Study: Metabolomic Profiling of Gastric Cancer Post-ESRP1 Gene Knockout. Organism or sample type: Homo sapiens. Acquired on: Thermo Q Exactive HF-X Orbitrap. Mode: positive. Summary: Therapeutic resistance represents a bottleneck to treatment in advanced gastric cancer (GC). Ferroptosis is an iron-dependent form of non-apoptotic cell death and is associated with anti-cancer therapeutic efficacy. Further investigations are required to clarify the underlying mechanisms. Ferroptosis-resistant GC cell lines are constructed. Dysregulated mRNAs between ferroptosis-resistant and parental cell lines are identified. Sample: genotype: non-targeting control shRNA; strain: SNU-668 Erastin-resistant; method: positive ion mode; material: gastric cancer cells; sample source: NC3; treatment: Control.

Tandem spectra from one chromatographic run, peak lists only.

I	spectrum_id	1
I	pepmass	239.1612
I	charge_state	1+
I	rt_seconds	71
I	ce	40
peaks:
[62.974,7%]
[136.076,12%]
[167.045,6%]
[180.903,17%]
[239.162,100%]
$$$$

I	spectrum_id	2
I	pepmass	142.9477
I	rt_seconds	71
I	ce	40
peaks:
[70.066,52%]
[98.096,100%]
$$$$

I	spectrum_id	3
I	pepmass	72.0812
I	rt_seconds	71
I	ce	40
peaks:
[53.039,4%]
[55.018,3%]
[55.055,100%]
[57.058,15%]
[61.011,7%]
[72.081,54%]
$$$$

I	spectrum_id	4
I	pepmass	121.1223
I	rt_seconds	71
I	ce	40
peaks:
[65.039,51%]
[76.022,36%]
[79.055,34%]
[91.054,42%]
[93.070,100%]
[95.049,57%]
[96.068,28%]
[103.053,34%]
[104.058,69%]
$$$$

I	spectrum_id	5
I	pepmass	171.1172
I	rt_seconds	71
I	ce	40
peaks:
[86.993,3%]
[87.994,5%]
[88.990,4%]
[100.076,4%]
[106.005,4%]
[107.001,5%]
[107.080,3%]
[124.106,18%]
[125.112,100%]
[126.115,8%]
[171.117,4%]
$$$$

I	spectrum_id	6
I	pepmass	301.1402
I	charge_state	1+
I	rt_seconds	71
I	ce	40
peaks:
[56.003,6%]
[70.065,8%]
[180.903,18%]
[217.183,7%]
[301.140,100%]
$$$$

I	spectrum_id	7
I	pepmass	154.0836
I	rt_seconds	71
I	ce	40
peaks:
[67.055,59%]
[70.066,100%]
[72.937,50%]
[94.050,29%]
[109.101,35%]
[113.964,73%]
[118.921,29%]
[127.087,55%]
[136.932,90%]
[154.086,62%]
$$$$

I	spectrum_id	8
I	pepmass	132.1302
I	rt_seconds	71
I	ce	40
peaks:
[86.097,100%]
[87.100,8%]
$$$$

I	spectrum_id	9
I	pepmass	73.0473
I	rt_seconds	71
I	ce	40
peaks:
[53.039,5%]
[55.018,5%]
[55.055,100%]
[56.050,11%]
[56.058,9%]
[57.034,5%]
[58.042,4%]
[61.011,16%]
[62.024,5%]
[62.990,5%]
[71.029,10%]
[73.047,73%]
$$$$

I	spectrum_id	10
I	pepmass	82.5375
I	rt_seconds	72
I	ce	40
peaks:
[55.055,52%]
[62.024,38%]
[63.023,3%]
[71.029,100%]
[72.028,12%]
[80.035,5%]
$$$$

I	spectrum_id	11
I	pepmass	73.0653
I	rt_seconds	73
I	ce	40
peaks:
[53.039,4%]
[55.018,5%]
[55.055,100%]
[56.050,10%]
[56.058,7%]
[57.034,5%]
[58.042,5%]
[61.011,15%]
[62.024,3%]
[62.990,5%]
[71.030,11%]
[73.065,42%]
$$$$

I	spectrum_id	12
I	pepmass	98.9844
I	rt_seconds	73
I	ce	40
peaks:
[58.954,1%]
[71.049,1%]
[79.054,1%]
[80.974,2%]
[81.070,2%]
[82.014,1%]
[98.984,100%]
$$$$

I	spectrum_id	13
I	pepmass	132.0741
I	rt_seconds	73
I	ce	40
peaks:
[86.097,100%]
[87.100,7%]
$$$$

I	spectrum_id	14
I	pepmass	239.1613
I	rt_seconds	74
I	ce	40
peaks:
[133.082,6%]
[136.077,12%]
[180.902,11%]
[239.161,100%]
$$$$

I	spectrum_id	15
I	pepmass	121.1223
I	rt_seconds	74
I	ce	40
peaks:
[65.039,70%]
[91.054,40%]
[93.070,83%]
[103.055,43%]
[104.057,100%]
[107.073,28%]
$$$$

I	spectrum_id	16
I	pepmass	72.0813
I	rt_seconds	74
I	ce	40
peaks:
[53.039,3%]
[55.018,3%]
[55.055,100%]
[57.058,13%]
[61.011,6%]
[72.081,51%]
$$$$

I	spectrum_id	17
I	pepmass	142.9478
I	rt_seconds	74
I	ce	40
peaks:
[98.096,100%]
[124.937,92%]
[142.948,62%]
$$$$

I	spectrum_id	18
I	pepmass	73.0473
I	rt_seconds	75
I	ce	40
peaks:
[53.039,5%]
[55.018,5%]
[55.055,100%]
[56.050,7%]
[56.058,8%]
[57.034,3%]
[58.042,4%]
[61.011,17%]
[62.025,4%]
[62.990,4%]
[71.030,8%]
[73.047,67%]
$$$$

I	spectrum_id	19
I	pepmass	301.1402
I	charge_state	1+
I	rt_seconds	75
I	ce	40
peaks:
[70.066,8%]
[180.905,13%]
[214.789,6%]
[214.832,10%]
[301.139,100%]
$$$$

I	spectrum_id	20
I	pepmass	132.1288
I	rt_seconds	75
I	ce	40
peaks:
[86.097,100%]
[87.100,8%]
$$$$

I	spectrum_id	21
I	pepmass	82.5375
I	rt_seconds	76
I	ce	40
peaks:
[55.055,57%]
[62.024,41%]
[63.023,4%]
[71.030,100%]
[72.028,15%]
[80.035,5%]
$$$$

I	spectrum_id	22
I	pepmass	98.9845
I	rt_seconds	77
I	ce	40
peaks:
[55.055,1%]
[58.954,1%]
[79.055,1%]
[80.974,2%]
[81.070,2%]
[98.984,100%]
$$$$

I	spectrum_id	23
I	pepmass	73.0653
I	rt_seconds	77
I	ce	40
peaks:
[53.039,4%]
[55.018,4%]
[55.055,100%]
[56.050,11%]
[56.057,8%]
[57.034,5%]
[58.042,5%]
[61.011,16%]
[62.024,5%]
[62.990,5%]
[71.030,12%]
[73.065,42%]
$$$$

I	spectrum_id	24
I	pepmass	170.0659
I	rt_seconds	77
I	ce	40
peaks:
[68.983,15%]
[82.014,3%]
[86.993,21%]
[100.025,3%]
[105.003,18%]
[107.080,3%]
[110.008,5%]
[124.106,19%]
[125.112,100%]
[128.019,11%]
[147.050,4%]
$$$$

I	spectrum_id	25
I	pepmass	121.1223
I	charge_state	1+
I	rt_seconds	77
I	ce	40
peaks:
[65.039,24%]
[72.000,18%]
[76.022,24%]
[93.070,49%]
[103.055,21%]
[104.058,100%]
$$$$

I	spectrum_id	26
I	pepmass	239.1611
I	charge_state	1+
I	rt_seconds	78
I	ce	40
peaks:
[136.076,25%]
[180.902,9%]
[239.161,100%]
$$$$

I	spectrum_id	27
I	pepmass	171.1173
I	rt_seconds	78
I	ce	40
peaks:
[107.079,4%]
[124.106,17%]
[125.112,100%]
[126.115,8%]
[171.117,5%]
$$$$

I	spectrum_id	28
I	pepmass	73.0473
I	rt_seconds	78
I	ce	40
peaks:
[53.039,3%]
[55.019,3%]
[55.055,100%]
[56.050,10%]
[56.058,8%]
[57.034,5%]
[58.042,4%]
[61.011,18%]
[62.024,4%]
[71.030,10%]
[73.047,73%]
$$$$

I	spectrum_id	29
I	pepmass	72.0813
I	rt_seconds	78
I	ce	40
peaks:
[53.039,4%]
[55.018,4%]
[55.055,100%]
[57.058,13%]
[61.011,8%]
[72.081,52%]
$$$$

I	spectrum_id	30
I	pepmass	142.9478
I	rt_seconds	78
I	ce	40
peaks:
[55.055,83%]
[84.080,94%]
[98.096,100%]
$$$$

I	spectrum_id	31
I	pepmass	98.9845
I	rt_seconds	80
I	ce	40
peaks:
[55.055,1%]
[71.050,1%]
[79.055,1%]
[80.974,1%]
[81.070,2%]
[98.984,100%]
$$$$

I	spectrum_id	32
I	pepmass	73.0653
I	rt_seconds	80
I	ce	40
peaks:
[53.039,4%]
[55.055,100%]
[56.050,10%]
[56.058,8%]
[57.034,5%]
[58.042,4%]
[61.011,17%]
[62.990,4%]
[71.030,6%]
[73.065,38%]
$$$$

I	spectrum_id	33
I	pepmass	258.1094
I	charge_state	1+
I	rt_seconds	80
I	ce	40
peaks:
[60.081,9%]
[70.066,16%]
[72.081,6%]
[84.044,4%]
[84.081,9%]
[86.097,19%]
[104.107,100%]
[105.110,5%]
[112.050,8%]
[125.000,23%]
[129.103,7%]
[184.072,11%]
[258.109,40%]
$$$$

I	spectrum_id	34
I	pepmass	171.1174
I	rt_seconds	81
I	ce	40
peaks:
[107.079,3%]
[124.106,17%]
[125.112,100%]
[126.115,8%]
[171.118,6%]
$$$$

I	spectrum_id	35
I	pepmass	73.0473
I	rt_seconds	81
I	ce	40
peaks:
[53.039,4%]
[55.019,4%]
[55.055,100%]
[56.050,12%]
[56.058,10%]
[57.034,7%]
[61.011,17%]
[62.990,5%]
[71.029,4%]
[73.047,85%]
$$$$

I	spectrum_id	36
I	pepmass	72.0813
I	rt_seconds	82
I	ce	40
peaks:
[53.039,4%]
[55.055,100%]
[57.058,15%]
[61.011,7%]
[72.081,54%]
$$$$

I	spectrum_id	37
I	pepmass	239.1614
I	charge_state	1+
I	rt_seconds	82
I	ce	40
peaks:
[70.066,13%]
[84.082,17%]
[91.055,13%]
[119.050,10%]
[136.075,67%]
[137.078,11%]
[180.906,12%]
[239.162,100%]
$$$$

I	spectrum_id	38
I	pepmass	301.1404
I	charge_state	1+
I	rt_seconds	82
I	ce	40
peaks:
[70.066,21%]
[72.081,7%]
[84.081,14%]
[110.073,8%]
[116.070,7%]
[129.102,8%]
[180.902,10%]
[215.926,7%]
[301.139,100%]
$$$$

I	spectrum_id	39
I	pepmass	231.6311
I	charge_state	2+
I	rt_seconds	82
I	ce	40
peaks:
[56.050,7%]
[60.082,13%]
[70.066,14%]
[71.879,5%]
[72.081,33%]
[84.045,10%]
[84.081,35%]
[85.029,100%]
[88.040,32%]
[129.102,28%]
[170.106,9%]
[173.082,12%]
[184.989,7%]
[214.617,5%]
[216.984,6%]
[313.654,6%]
$$$$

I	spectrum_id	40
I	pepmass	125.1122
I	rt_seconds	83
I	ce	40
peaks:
[80.059,1%]
[84.960,6%]
[94.073,1%]
[95.079,1%]
[97.095,4%]
[98.101,3%]
[105.067,3%]
[106.073,15%]
[107.079,15%]
[108.046,1%]
[108.085,3%]
[125.112,100%]
$$$$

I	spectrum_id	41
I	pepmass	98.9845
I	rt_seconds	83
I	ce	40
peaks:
[79.055,1%]
[80.974,2%]
[81.070,2%]
[98.984,100%]
$$$$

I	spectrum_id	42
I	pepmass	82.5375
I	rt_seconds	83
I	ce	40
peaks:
[53.039,4%]
[55.055,100%]
[62.024,19%]
[63.023,3%]
[71.030,55%]
[72.029,5%]
[80.058,4%]
$$$$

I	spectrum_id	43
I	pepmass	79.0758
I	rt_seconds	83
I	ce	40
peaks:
[53.003,9%]
[53.039,100%]
[56.070,5%]
[56.965,14%]
[60.951,6%]
[60.987,8%]
[61.011,16%]
[63.998,25%]
[70.822,6%]
[77.039,19%]
$$$$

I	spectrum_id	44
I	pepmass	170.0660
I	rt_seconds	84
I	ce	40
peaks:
[68.983,8%]
[86.993,11%]
[105.003,9%]
[107.079,3%]
[124.106,20%]
[125.112,100%]
[128.019,6%]
$$$$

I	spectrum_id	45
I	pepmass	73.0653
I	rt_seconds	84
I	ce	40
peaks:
[53.039,4%]
[55.018,5%]
[55.055,100%]
[56.050,10%]
[56.058,8%]
[57.034,5%]
[58.042,3%]
[61.011,18%]
[62.990,5%]
[71.029,5%]
[73.065,41%]
$$$$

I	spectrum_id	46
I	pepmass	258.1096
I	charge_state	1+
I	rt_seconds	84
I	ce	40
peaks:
[60.081,8%]
[84.081,4%]
[86.097,19%]
[104.107,100%]
[105.111,4%]
[125.000,22%]
[184.073,11%]
[258.110,36%]
$$$$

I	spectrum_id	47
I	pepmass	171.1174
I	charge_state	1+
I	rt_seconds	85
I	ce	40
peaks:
[107.079,3%]
[124.106,17%]
[125.112,100%]
[126.116,8%]
[171.118,6%]
$$$$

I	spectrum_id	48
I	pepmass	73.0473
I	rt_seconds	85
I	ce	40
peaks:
[53.039,4%]
[55.018,4%]
[55.055,100%]
[56.050,11%]
[56.058,7%]
[57.034,6%]
[61.011,19%]
[62.990,5%]
[71.030,5%]
[73.047,84%]
$$$$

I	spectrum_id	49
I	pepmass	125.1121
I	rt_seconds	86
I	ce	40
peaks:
[84.960,3%]
[94.073,1%]
[95.080,1%]
[96.088,1%]
[97.095,3%]
[98.102,3%]
[105.067,3%]
[106.073,15%]
[107.079,13%]
[108.045,1%]
[108.085,3%]
[125.112,100%]
$$$$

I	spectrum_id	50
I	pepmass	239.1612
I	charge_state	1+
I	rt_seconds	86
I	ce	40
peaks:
[136.076,29%]
[182.080,13%]
[221.085,6%]
[239.162,100%]
$$$$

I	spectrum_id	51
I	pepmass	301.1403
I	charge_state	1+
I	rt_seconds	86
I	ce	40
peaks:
[57.763,4%]
[70.065,7%]
[85.805,4%]
[146.481,4%]
[164.353,4%]
[214.801,7%]
[301.140,100%]
$$$$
